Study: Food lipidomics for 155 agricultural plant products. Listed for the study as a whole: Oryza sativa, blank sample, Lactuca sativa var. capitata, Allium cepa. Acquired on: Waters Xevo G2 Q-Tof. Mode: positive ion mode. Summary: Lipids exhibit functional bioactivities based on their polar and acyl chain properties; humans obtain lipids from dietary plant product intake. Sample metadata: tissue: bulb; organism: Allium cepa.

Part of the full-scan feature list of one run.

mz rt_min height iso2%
190.959 10.92 9.7e2 -
279.167 10.92 3.4e2 -
695.736 10.92 3.0e2 -
1014.933 10.92 2.9e2 -
710.467 10.93 3.7e2 -
188.959 10.93 9.1e2 -
171.132 10.93 2.7e2 -
694.460 10.93 3.8e2 -
689.505 10.94 5.5e2 -
712.483 10.94 3.0e2 -
241.201 10.94 4.5e2 -
338.346 10.95 5.0e2 -
392.292 10.95 4.9e2 -
693.444 10.95 3.8e2 -
171.151 10.95 4.7e2 -
710.478 10.95 3.4e2 -
118.084 10.95 3.1e2 -
712.495 10.96 2.9e2 -
190.956 10.97 8.2e2 -
690.514 10.97 4.2e2 -
871.569 10.99 4.0e2 -
690.484 11.00 4.4e2 -
279.155 11.00 3.8e2 -
338.345 11.00 3.0e2 -
688.513 11.01 4.1e2 -
339.346 11.01 3.8e2 -
392.286 11.03 5.7e2 -
573.476 11.03 3.6e2 -
167.038 11.04 4.4e2 -
169.140 11.05 2.8e2 -
338.339 11.05 3.5e2 -
688.502 11.07 5.2e2 -
712.490 11.07 4.2e2 -
167.106 11.07 2.6e2 -
241.202 11.08 3.4e2 -
338.344 11.08 6.0e2 -
279.164 11.08 3.1e2 -
171.148 11.08 3.0e2 -
690.490 11.09 3.9e2 -
167.034 11.09 4.7e2 -
279.159 11.10 5.4e2 -
129.105 11.10 4.7e2 -
427.377 11.11 3.6e2 -
419.323 11.11 2.9e2 -
170.135 11.12 8.8e2 -
710.470 11.12 6.2e2 -
712.491 11.12 4.9e2 -
171.143 11.12 3.5e2 -
338.339 11.12 3.0e2 -
207.160 11.13 5.4e2 -
149.025 11.14 8.0e2 -
188.954 11.14 6.5e2 -
690.515 11.14 5.1e2 -
139.122 11.14 6.6e2 -
427.372 11.14 3.1e2 -
688.475 11.15 5.0e2 -
171.148 11.15 3.1e2 -
693.444 11.15 2.8e2 -
171.137 11.16 4.1e2 -
167.034 11.16 4.9e2 -
183.151 11.17 2.7e2 -
688.492 11.17 6.0e2 -
207.156 11.17 5.0e2 -
279.162 11.17 4.4e2 -
209.077 11.17 2.7e2 -
710.482 11.18 2.8e2 -
129.106 11.18 3.5e2 -
1284.993 11.19 3.1e2 -
689.490 11.20 5.4e2 -
169.131 11.21 3.7e2 -
1282.989 11.22 7.4e2 -
113.067 11.22 2.8e2 -
241.205 11.22 5.9e2 -
1286.017 11.22 3.7e2 -
1236.154 11.23 5.2e2 -
199.171 11.23 3.5e2 -
712.477 11.23 2.7e2 -
693.456 11.23 4.5e2 -
279.157 11.23 4.0e2 -
1295.210 11.23 2.7e2 -
688.483 11.24 9.6e2 -
167.031 11.24 4.8e2 -
111.092 11.24 3.8e2 -
171.151 11.24 3.4e2 -
695.479 11.25 3.2e2 -
118.085 11.25 2.9e2 -
392.297 11.25 2.9e2 -
207.154 11.25 2.6e2 -
710.480 11.26 4.1e2 -
1285.975 11.26 3.6e2 -
427.377 11.26 2.8e2 -
714.517 11.26 2.6e2 -
392.284 11.27 5.4e2 -
1284.985 11.27 5.2e2 -
241.204 11.27 3.6e2 -
371.317 11.27 2.9e2 -
183.103 11.28 2.8e2 -
147.933 11.29 9.0e2 -
693.448 11.29 2.8e2 -
573.490 11.29 4.8e2 -
199.166 11.29 3.6e2 -
1195.114 11.31 6.8e2 -
392.279 11.31 3.5e2 -
427.373 11.32 2.7e2 -
129.100 11.32 4.7e2 -
129.104 11.33 8.3e2 -
111.092 11.33 3.7e2 -
171.147 11.33 3.3e2 -
712.497 11.34 2.6e2 -
125.106 11.35 5.4e2 -
338.341 11.35 4.6e2 -
392.290 11.35 3.5e2 -
1193.096 11.35 8.3e2 -
199.174 11.35 3.0e2 -
1388.275 11.35 2.7e2 -
130.049 11.36 3.2e2 -
690.501 11.36 4.8e2 -
207.158 11.36 3.2e2 -
1195.136 11.37 7.2e2 -
1285.984 11.37 2.6e2 -
688.465 11.37 2.9e2 -
279.158 11.38 4.1e2 -
671.462 11.38 3.5e2 -
169.137 11.38 2.9e2 -
693.450 11.39 3.4e2 -
199.170 11.39 3.0e2 -
690.514 11.39 3.0e2 -
241.200 11.39 6.7e2 -
688.483 11.39 6.6e2 -
167.038 11.39 4.0e2 -
279.150 11.40 3.4e2 -
169.133 11.40 3.1e2 -
1197.119 11.40 4.3e2 -
710.483 11.40 3.2e2 -
689.497 11.41 4.5e2 -
149.931 11.41 9.7e2 -
871.570 11.41 5.4e2 -
714.515 11.41 3.9e2 -
1286.023 11.42 3.2e2 -
573.492 11.42 5.8e2 -
710.461 11.42 3.2e2 -
241.206 11.43 3.8e2 -
392.288 11.43 5.4e2 -
171.147 11.44 3.4e2 -
1286.997 11.44 2.9e2 -
690.491 11.44 3.5e2 -
149.933 11.45 8.8e2 -
167.035 11.45 7.3e2 -
111.094 11.45 5.7e2 -
118.085 11.45 3.9e2 -
573.475 11.45 3.9e2 -
1285.965 11.45 3.3e2 -
1197.131 11.45 2.8e2 -
199.170 11.46 3.8e2 -
392.282 11.47 4.1e2 -
714.503 11.47 3.6e2 -
147.933 11.48 8.7e2 -
712.480 11.48 3.6e2 -
871.579 11.48 3.9e2 -
171.147 11.48 3.8e2 -
671.460 11.48 3.2e2 -
690.504 11.49 4.6e2 -
693.445 11.49 4.2e2 -
279.155 11.50 3.6e2 -
169.134 11.50 3.4e2 -
427.376 11.51 2.8e2 -
129.103 11.52 4.4e2 -
139.123 11.52 4.1e2 -
690.483 11.53 3.8e2 -
279.159 11.54 4.6e2 -
338.344 11.54 4.2e2 -
690.515 11.54 3.7e2 -
1387.286 11.54 2.8e2 -
688.492 11.55 8.3e2 -
190.958 11.56 8.2e2 -
392.290 11.57 4.5e2 -
693.425 11.57 2.8e2 -
1388.263 11.57 2.6e2 -
139.125 11.58 3.9e2 -
715.429 11.58 3.0e2 -
207.155 11.58 2.9e2 -
688.491 11.59 5.7e2 -
198.161 11.59 4.1e2 -
279.161 11.60 4.0e2 -
118.084 11.60 3.1e2 -
219.176 11.60 2.9e2 -
171.147 11.60 3.7e2 -
279.091 11.61 3.3e2 -
129.100 11.61 5.2e2 -
712.472 11.61 3.1e2 -
690.487 11.62 2.9e2 -
427.382 11.63 4.0e2 -
392.287 11.64 5.8e2 -
413.263 11.64 4.7e2 -
129.104 11.64 2.9e2 -
183.148 11.65 3.3e2 -
690.509 11.65 5.0e2 -
338.341 11.65 3.5e2 -
190.960 11.66 9.9e2 -
279.161 11.66 4.3e2 -
1388.290 11.66 2.9e2 -
693.450 11.66 3.4e2 -
118.088 11.66 3.2e2 -
241.203 11.67 5.0e2 -
125.107 11.67 3.4e2 -
688.492 11.67 8.3e2 -
169.133 11.67 3.4e2 -
129.106 11.68 3.4e2 -
279.155 11.68 4.0e2 -
712.482 11.68 3.3e2 -
111.093 11.69 3.2e2 -
199.174 11.69 2.6e2 -
689.494 11.70 3.0e2 -
690.501 11.70 3.7e2 -
241.703 11.70 2.7e2 -
1298.241 11.71 3.2e2 -
118.087 11.71 4.8e2 -
129.101 11.71 3.5e2 -
712.498 11.71 7.9e2 -
279.166 11.71 5.1e2 -
427.371 11.71 3.8e2 -
139.122 11.71 2.7e2 -
241.203 11.72 5.3e2 -
338.346 11.72 4.1e2 -
690.493 11.72 2.6e2 -
130.048 11.73 3.6e2 -
689.481 11.73 2.8e2 -
118.089 11.74 3.3e2 -
714.504 11.74 3.1e2 -
427.378 11.74 2.9e2 -
338.336 11.74 5.0e2 -
693.451 11.74 3.9e2 -
129.105 11.74 3.3e2 -
171.138 11.74 3.3e2 -
1298.211 11.75 5.3e2 -
149.934 11.75 8.9e2 -
139.042 11.76 6.0e2 -
279.160 11.76 5.3e2 -
1297.216 11.76 3.0e2 -
183.104 11.77 3.3e2 -
149.931 11.77 9.5e2 -
688.497 11.77 5.4e2 -
147.933 11.78 9.4e2 -
207.157 11.78 3.9e2 -
710.465 11.78 3.8e2 -
688.487 11.79 8.3e2 -
712.504 11.79 3.7e2 -
251.130 11.79 3.2e2 -
241.204 11.80 5.9e2 -
714.495 11.80 3.4e2 -
392.287 11.81 4.3e2 -
118.086 11.81 4.2e2 -
1298.250 11.81 3.7e2 -
1298.225 11.82 6.4e2 -
338.338 11.82 3.3e2 -
129.104 11.83 4.1e2 -
427.384 11.83 3.0e2 -
688.500 11.83 6.5e2 -
690.509 11.83 6.3e2 -
279.159 11.83 6.2e2 -
693.450 11.83 2.9e2 -
449.335 11.84 4.0e2 -
147.925 11.85 5.8e2 -
167.032 11.86 3.2e2 -
207.150 11.86 2.8e2 -
689.503 11.87 4.8e2 -
183.146 11.87 4.2e2 -
338.343 11.87 3.3e2 -
111.093 11.87 2.8e2 -
183.102 11.87 2.7e2 -
118.086 11.87 3.8e2 -
413.266 11.89 5.0e2 -
188.958 11.89 8.6e2 -
171.147 11.89 3.4e2 -
241.203 11.90 6.3e2 -
691.511 11.90 3.2e2 -
190.959 11.91 8.4e2 -
392.292 11.91 4.0e2 -
169.135 11.91 3.5e2 -
111.093 11.91 2.6e2 -
693.444 11.92 4.4e2 -
279.162 11.92 4.0e2 -
199.169 11.92 3.7e2 -
118.089 11.92 3.2e2 -
147.928 11.92 7.0e2 -
129.106 11.92 2.8e2 -
129.102 11.94 4.5e2 -
241.198 11.94 4.1e2 -
118.085 11.95 4.6e2 -
695.465 11.95 3.1e2 -
710.478 11.95 3.5e2 -
241.203 11.96 4.3e2 -
171.151 11.96 4.8e2 -
167.034 11.96 3.4e2 -
125.109 11.96 3.0e2 -
712.495 11.97 4.3e2 -
413.262 11.97 2.8e2 -
1298.247 11.97 2.7e2 -
1297.245 11.99 6.3e2 -
413.253 11.99 5.2e2 -
693.435 12.00 8.7e2 -
149.936 12.00 7.6e2 -
190.964 12.00 5.6e2 -
188.962 12.01 6.1e2 -
169.127 12.01 4.6e2 -
227.127 12.01 3.0e2 -
129.106 12.02 3.8e2 -
338.347 12.02 3.7e2 -
111.093 12.02 3.2e2 -
450.354 12.03 5.7e2 -
427.368 12.03 3.3e2 -
1263.173 12.03 2.8e2 -
712.498 12.03 2.8e2 -
1261.169 12.03 8.0e2 -
673.472 12.03 3.4e2 -
167.036 12.03 4.5e2 -
207.158 12.03 3.4e2 -
690.507 12.04 5.3e2 -
693.448 12.04 3.4e2 -
1352.042 12.04 3.2e2 -
190.961 12.04 6.2e2 -
1353.075 12.04 3.7e2 -
147.931 12.05 9.0e2 -
169.132 12.05 5.9e2 -
419.317 12.06 4.8e2 -
1262.201 12.06 7.4e2 -
712.489 12.06 3.3e2 -
688.513 12.06 3.3e2 -
209.077 12.06 2.7e2 -
689.486 12.06 2.6e2 -
129.104 12.07 4.2e2 -
118.087 12.07 3.7e2 -
392.276 12.08 4.3e2 -
241.204 12.09 4.5e2 -
190.959 12.09 9.6e2 -
716.480 12.09 4.1e2 -
139.126 12.10 5.1e2 -
129.102 12.10 3.4e2 -
871.571 12.10 2.9e2 -
188.959 12.11 8.6e2 -
392.292 12.12 5.4e2 -
167.033 12.12 3.8e2 -
190.962 12.12 6.9e2 -
1262.199 12.12 4.8e2 -
279.164 12.12 3.4e2 -
690.491 12.12 2.8e2 -
688.498 12.12 8.9e2 -
695.452 12.12 3.4e2 -
419.320 12.12 3.3e2 -
171.145 12.13 3.7e2 -
427.381 12.13 3.5e2 -
118.085 12.14 3.9e2 -
712.472 12.14 2.8e2 -
1352.043 12.14 3.5e2 -
169.136 12.15 2.8e2 -
573.486 12.15 2.7e2 -
279.159 12.15 2.8e2 -
689.493 12.16 4.8e2 -
183.149 12.16 4.1e2 -
111.095 12.16 3.1e2 -
129.104 12.17 5.9e2 -
188.962 12.17 8.6e2 -
413.266 12.18 2.9e2 -
147.927 12.18 4.0e2 -
209.080 12.18 5.6e2 -
190.960 12.19 6.3e2 -
241.207 12.19 6.0e2 -
693.446 12.19 3.7e2 -
130.053 12.19 3.1e2 -
712.500 12.20 3.8e2 -
118.089 12.20 3.7e2 -
167.037 12.21 4.7e2 -
170.132 12.22 9.1e2 -
111.090 12.22 6.5e2 -
125.106 12.22 3.5e2 -
688.484 12.22 8.3e2 -
338.342 12.23 5.1e2 -
149.027 12.23 8.5e2 -
169.131 12.23 3.8e2 -
171.147 12.24 6.0e2 -
199.176 12.24 4.4e2 -
689.500 12.24 4.5e2 -
111.093 12.24 2.8e2 -
279.153 12.25 4.0e2 -
139.123 12.25 3.4e2 -
573.486 12.25 3.0e2 -
147.936 12.26 5.9e2 -
130.052 12.27 4.9e2 -
190.956 12.28 9.1e2 -
716.507 12.29 3.8e2 -
573.498 12.29 3.4e2 -
689.492 12.30 4.0e2 -
712.469 12.30 3.4e2 -
710.448 12.31 2.6e2 -
167.033 12.32 4.4e2 -
413.266 12.32 3.6e2 -
199.167 12.32 3.4e2 -
714.500 12.32 3.3e2 -
688.477 12.34 7.8e2 -
139.045 12.34 3.9e2 -
